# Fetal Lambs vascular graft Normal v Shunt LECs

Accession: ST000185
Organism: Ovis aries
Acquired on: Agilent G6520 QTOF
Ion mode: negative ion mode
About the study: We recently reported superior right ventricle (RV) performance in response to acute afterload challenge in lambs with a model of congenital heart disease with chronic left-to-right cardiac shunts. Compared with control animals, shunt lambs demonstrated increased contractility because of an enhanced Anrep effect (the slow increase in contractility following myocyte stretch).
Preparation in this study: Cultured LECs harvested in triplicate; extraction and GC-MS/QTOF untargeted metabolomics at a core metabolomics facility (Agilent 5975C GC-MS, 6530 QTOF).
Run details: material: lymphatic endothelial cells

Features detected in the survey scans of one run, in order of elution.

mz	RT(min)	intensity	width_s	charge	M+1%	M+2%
367.246	4.27	1.3e3	14	1	35	-
401.233	4.27	1.1e3	19	-	-	-
256.378	4.27	7.8e2	8	-	-	-
380.972	4.27	7.8e2	12	-	-	-
436.860	4.29	1.4e3	45	-	-	-
445.194	4.29	1.2e3	9	-	-	-
202.030	4.29	1.0e3	11	-	-	-
498.873	4.29	9.8e2	15	-	-	-
263.989	4.29	8.1e2	7	-	-	-
881.023	4.31	1.4e3	159	-	-	-
256.898	4.31	1.4e3	93	-	-	-
396.218	4.31	8.6e2	46	-	-	-
208.071	4.32	1.3e3	84	-	-	-
1040.038	4.32	1.1e3	105	-	-	-
168.838	4.32	9.1e2	11	-	-	-
416.810	4.32	8.7e2	48	-	-	-
249.150	4.32	8.7e2	7	-	-	-
434.882	4.32	8.2e2	18	-	-	-
187.010	4.34	1.4e3	14	-	-	-
230.988	4.34	1.1e3	16	-	-	-
134.875	4.34	9.9e2	73	-	-	-
174.955	4.34	9.5e2	27	-	-	-
440.858	4.34	9.3e2	8	-	-	-
323.003	4.34	9.2e2	8	-	-	-
138.942	4.34	7.9e2	38	-	-	-
174.827	4.36	7.8e2	9	-	-	-
156.954	4.37	1.1e3	21	-	-	-
188.944	4.37	1.0e3	8	-	-	-
168.835	4.37	9.8e2	46	-	-	-
180.998	4.39	9.6e2	20	-	-	-
165.002	4.41	1.2e3	4	-	-	-
223.021	4.41	9.0e2	5	-	-	-
330.980	4.41	8.9e2	17	-	-	-
160.916	4.42	9.8e2	58	-	-	-
440.849	4.42	8.6e2	57	-	-	-
280.982	4.44	1.3e3	15	-	-	-
186.968	4.44	1.0e3	9	-	-	-
185.154	4.44	8.7e2	25	-	-	-
429.239	4.44	8.5e2	25	-	-	-
438.854	4.46	1.4e3	51	-	-	-
202.028	4.46	1.1e3	25	-	-	-
277.206	4.46	1.1e3	8	-	-	-
286.978	4.46	7.7e2	6	-	-	-
706.996	4.47	1.5e3	14	-	-	-
247.057	4.47	1.4e3	10	-	-	-
235.184	4.49	1.2e3	10	-	-	-
422.846	4.49	1.1e3	29	-	-	-
807.994	4.49	9.4e2	6	-	-	-
232.923	4.51	1.3e3	44	-	-	-
218.926	4.51	1.2e3	12	-	-	-
908.054	4.51	1.0e3	44	-	-	-
354.851	4.51	7.8e2	29	-	-	-
365.017	4.52	1.0e3	52	-	-	-
189.004	4.52	8.2e2	30	-	-	-
295.228	4.54	1.6e3	29	-	-	-
192.882	4.54	1.5e3	51	-	-	-
339.207	4.54	1.4e3	18	-	-	-
188.940	4.54	1.4e3	43	-	-	-
121.031	4.54	1.4e3	6	-	-	-
412.841	4.54	1.1e3	7	-	-	-
303.987	4.54	9.8e2	16	-	-	-
470.896	4.54	8.3e2	9	-	-	-
420.863	4.54	7.7e2	13	1	40	-
196.877	4.56	1.3e3	21	-	-	-
255.023	4.56	8.5e2	17	-	-	-
352.849	4.56	7.7e2	32	-	-	-
285.100	4.57	1.3e3	11	-	-	-
985.001	4.57	1.2e3	64	-	-	-
297.152	4.57	8.2e2	20	-	-	-
253.217	4.59	1.4e3	26	-	-	-
176.928	4.59	8.6e2	7	-	-	-
445.189	4.61	1.4e3	8	-	-	-
232.925	4.61	1.4e3	37	-	-	-
280.992	4.61	1.3e3	11	-	-	-
177.042	4.61	1.0e3	29	-	-	-
422.850	4.61	1.0e3	9	-	-	-
207.137	4.61	9.3e2	12	-	-	-
235.180	4.62	1.1e3	69	-	-	-
276.944	4.62	1.0e3	7	-	-	-
361.009	4.62	1.0e3	16	-	-	-
164.998	4.62	9.6e2	10	-	-	-
286.971	4.62	8.2e2	7	-	-	-
156.951	4.62	8.1e2	9	-	-	-
1008.019	4.64	9.9e2	13	-	-	-
204.912	4.64	7.9e2	16	-	-	-
396.839	4.64	7.9e2	10	-	-	-
285.103	4.66	1.5e3	11	-	-	-
424.843	4.66	1.0e3	16	-	-	-
152.035	4.66	9.7e2	14	-	-	-
196.876	4.67	1.2e3	39	-	-	-
305.221	4.67	1.2e3	9	-	-	-
262.935	4.67	9.0e2	11	-	-	-
185.152	4.69	7.8e2	17	-	-	-
230.986	4.71	1.2e3	9	-	-	-
412.839	4.72	1.3e3	10	-	-	-
323.010	4.72	1.3e3	13	-	-	-
243.969	4.72	1.3e3	32	-	-	-
434.877	4.72	9.5e2	18	-	-	-
855.979	4.72	9.2e2	48	-	-	-
342.956	4.72	8.4e2	29	-	-	-
363.248	4.72	8.2e2	13	-	-	-
706.998	4.74	1.4e3	11	-	-	-
446.895	4.74	8.2e2	12	-	-	-
176.986	4.74	8.0e2	28	-	-	-
239.127	4.76	9.2e2	21	-	-	-
434.867	4.77	1.1e3	13	-	-	-
177.038	4.77	9.4e2	19	-	-	-
202.031	4.79	1.0e3	19	-	-	-
1008.026	4.79	1.0e3	70	-	-	-
396.838	4.79	7.8e2	9	-	-	-
286.972	4.82	8.1e2	16	-	-	-
222.027	4.82	7.9e2	34	-	-	-
280.986	4.84	1.2e3	7	-	-	-
218.924	4.84	1.1e3	15	-	-	-
402.970	4.86	9.5e2	19	-	-	-
158.921	4.86	8.3e2	9	-	-	-
291.200	4.87	1.4e3	36	-	-	-
361.012	4.87	1.0e3	10	-	-	-
285.099	4.89	1.3e3	10	-	-	-
156.953	4.91	8.8e2	23	-	-	-
380.975	4.91	8.3e2	9	-	-	-
188.999	4.91	8.0e2	13	-	-	-
203.019	4.92	1.2e3	15	-	-	-
807.988	4.92	1.1e3	52	-	-	-
315.229	4.92	1.0e3	10	-	-	-
218.929	4.92	8.3e2	9	-	-	-
498.875	4.92	7.9e2	22	-	-	-
247.060	4.94	1.2e3	6	-	-	-
438.858	4.94	1.2e3	11	-	-	-
436.858	4.94	1.0e3	13	-	-	-
262.929	4.94	8.2e2	32	-	-	-
249.976	4.96	1.3e3	21	-	-	-
171.102	4.96	1.2e3	10	-	-	-
186.967	4.96	9.8e2	11	-	-	-
394.841	4.96	8.2e2	19	-	-	-
468.891	4.96	8.0e2	7	-	-	-
202.986	4.97	1.6e3	17	-	-	-
226.951	4.97	7.8e2	33	-	-	-
174.957	4.99	8.6e2	15	-	-	-
249.149	4.99	7.8e2	8	-	-	-
177.039	5.01	1.0e3	6	-	-	-
138.942	5.01	8.0e2	23	-	-	-
280.986	5.02	1.1e3	9	-	-	-
420.859	5.02	8.6e2	16	-	-	-
208.070	5.04	1.2e3	114	-	-	-
984.996	5.04	1.1e3	77	-	-	-
180.994	5.04	1.0e3	27	-	-	-
255.025	5.04	8.3e2	11	-	-	-
230.986	5.06	1.3e3	31	-	-	-
185.151	5.06	8.3e2	20	-	-	-
249.973	5.07	9.2e2	8	-	-	-
158.918	5.07	9.2e2	32	-	-	-
472.890	5.07	8.5e2	9	3	78	-
160.915	5.07	8.3e2	35	-	-	-
323.005	5.09	1.2e3	7	-	-	-
396.216	5.11	9.7e2	30	-	-	-
422.844	5.12	1.1e3	31	-	-	-
406.862	5.12	1.1e3	86	-	-	-
129.091	5.14	1.4e3	16	-	-	-
173.959	5.14	9.3e2	68	-	-	-
361.005	5.14	8.5e2	24	-	-	-
257.140	5.14	8.3e2	21	-	-	-
315.224	5.14	8.1e2	8	-	-	-
1040.038	5.16	1.5e3	83	-	-	-
218.928	5.16	9.3e2	38	-	-	-
342.964	5.16	8.7e2	6	-	-	-
156.950	5.17	1.0e3	9	-	-	-
544.959	5.17	8.8e2	16	-	-	-
380.973	5.17	8.7e2	26	-	-	-
402.971	5.17	8.5e2	4	-	-	-
176.930	5.17	7.9e2	25	-	-	-
130.992	5.19	1.2e3	182	-	-	-
200.174	5.19	1.1e3	43	-	-	-
249.154	5.21	1.2e3	12	-	-	-
416.808	5.21	8.4e2	11	-	-	-
438.855	5.22	1.0e3	20	-	-	-
1176.235	5.22	1.0e3	76	-	-	-
470.890	5.22	8.9e2	23	-	-	-
184.964	5.22	8.6e2	21	-	-	-
121.033	5.24	1.5e3	59	-	-	-
285.099	5.24	1.3e3	22	-	-	-
395.191	5.24	9.5e2	25	-	-	-
196.879	5.24	9.1e2	12	-	-	-
277.187	5.26	1.6e3	20	-	-	-
305.220	5.26	1.5e3	34	-	-	-
161.004	5.26	1.1e3	13	-	-	-
780.030	5.26	1.0e3	18	-	-	-
293.187	5.27	1.2e3	5	-	-	-
414.816	5.27	1.2e3	37	-	-	-
249.149	5.27	9.2e2	16	-	-	-
365.022	5.27	8.3e2	11	-	-	-
138.942	5.29	1.0e3	33	-	-	-
168.836	5.29	9.2e2	17	-	-	-
202.032	5.31	8.8e2	10	-	-	-
202.986	5.32	1.5e3	19	-	-	-
177.041	5.32	1.1e3	54	-	-	-
194.986	5.34	8.9e2	40	-	-	-
342.961	5.36	8.7e2	12	-	-	-
426.834	5.37	8.5e2	38	-	-	-
192.881	5.39	1.3e3	12	-	-	-
